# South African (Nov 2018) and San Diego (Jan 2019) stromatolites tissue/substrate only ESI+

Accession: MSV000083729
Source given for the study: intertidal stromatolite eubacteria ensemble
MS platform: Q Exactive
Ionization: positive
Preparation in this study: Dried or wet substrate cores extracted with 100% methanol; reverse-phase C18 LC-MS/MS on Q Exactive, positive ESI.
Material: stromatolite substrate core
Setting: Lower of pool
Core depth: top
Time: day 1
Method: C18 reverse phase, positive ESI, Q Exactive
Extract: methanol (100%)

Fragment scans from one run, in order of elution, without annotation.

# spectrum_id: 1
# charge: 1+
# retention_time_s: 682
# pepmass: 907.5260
m/z, Relative intensity %
82.968, 4.8
232.811, 5.5
496.179, 4.8
525.218, 6.1
553.221, 100.0
569.204, 62.6
597.198, 17.4
604.715, 6.0
628.211, 8.0
629.229, 32.6
END

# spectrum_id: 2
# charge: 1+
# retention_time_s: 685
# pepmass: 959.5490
m/z, Relative intensity %
128.008, 6.8
160.182, 7.1
283.143, 7.6
343.667, 6.8
527.203, 9.1
545.218, 44.8
577.245, 19.6
621.232, 100.0
649.225, 26.0
927.524, 27.1
END

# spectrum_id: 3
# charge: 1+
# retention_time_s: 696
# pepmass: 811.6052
m/z, Relative intensity %
144.102, 8.6
236.149, 52.3
237.152, 11.0
359.441, 4.7
497.309, 19.6
499.384, 9.1
531.394, 6.6
555.351, 7.7
583.256, 4.6
811.600, 100.0
END

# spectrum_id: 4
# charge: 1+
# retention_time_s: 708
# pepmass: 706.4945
m/z, Relative intensity %
327.078, 14.5
383.141, 35.8
439.203, 59.0
495.265, 100.0
551.328, 52.9
607.390, 64.2
663.453, 41.0
END

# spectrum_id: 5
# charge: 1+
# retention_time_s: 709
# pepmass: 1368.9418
m/z, Relative intensity %
91.866, 5.4
327.077, 5.0
383.140, 19.7
439.203, 50.9
464.766, 4.0
495.266, 100.0
551.327, 47.9
607.391, 49.1
663.453, 78.4
833.054, 3.3
END

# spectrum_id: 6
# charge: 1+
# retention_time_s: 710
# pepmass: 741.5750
m/z, Relative intensity %
91.868, 7.0
123.053, 6.5
151.048, 4.7
184.002, 4.1
385.016, 4.2
420.156, 4.8
459.318, 14.9
682.538, 17.3
696.565, 6.3
741.576, 100.0
END

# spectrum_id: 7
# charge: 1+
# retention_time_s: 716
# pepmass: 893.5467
m/z, Relative intensity %
481.187, 6.5
482.191, 10.6
510.198, 3.8
539.241, 100.0
555.221, 6.2
614.236, 11.4
615.241, 29.0
893.552, 5.0
END

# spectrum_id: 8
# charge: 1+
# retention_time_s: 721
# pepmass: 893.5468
m/z, Relative intensity %
481.187, 9.8
482.189, 16.2
510.201, 3.3
539.241, 100.0
555.224, 4.0
614.238, 17.2
615.240, 38.7
893.552, 6.4
END

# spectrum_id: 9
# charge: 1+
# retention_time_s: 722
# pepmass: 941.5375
m/z, Relative intensity %
108.970, 4.3
126.995, 3.3
527.205, 100.0
559.233, 18.3
581.238, 34.2
612.238, 3.7
631.213, 5.9
859.531, 5.9
881.518, 12.4
941.533, 11.0
END

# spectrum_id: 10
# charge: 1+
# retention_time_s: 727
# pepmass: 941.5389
m/z, Relative intensity %
160.076, 5.2
237.194, 6.3
527.205, 100.0
559.233, 13.3
581.238, 26.3
604.223, 6.8
631.218, 10.4
881.516, 8.4
883.940, 6.8
941.534, 15.6
END

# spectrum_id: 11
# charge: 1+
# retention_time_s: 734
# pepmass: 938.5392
m/z, Relative intensity %
469.188, 4.0
513.176, 13.0
525.213, 27.9
527.193, 3.7
555.188, 19.1
586.205, 3.0
601.229, 100.0
628.216, 5.7
660.239, 4.7
879.531, 3.1
END

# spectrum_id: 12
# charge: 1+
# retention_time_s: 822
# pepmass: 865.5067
m/z, Relative intensity %
218.978, 5.4
236.150, 5.5
270.986, 18.4
329.027, 17.6
407.856, 5.4
583.251, 38.9
609.266, 22.1
636.974, 4.7
848.254, 5.7
865.506, 100.0
END

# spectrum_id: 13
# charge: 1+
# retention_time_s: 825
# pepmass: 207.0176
m/z, Relative intensity %
115.964, 100.0
116.972, 5.4
133.975, 21.2
148.087, 3.8
156.991, 4.4
165.113, 5.4
165.991, 8.5
184.001, 11.3
END
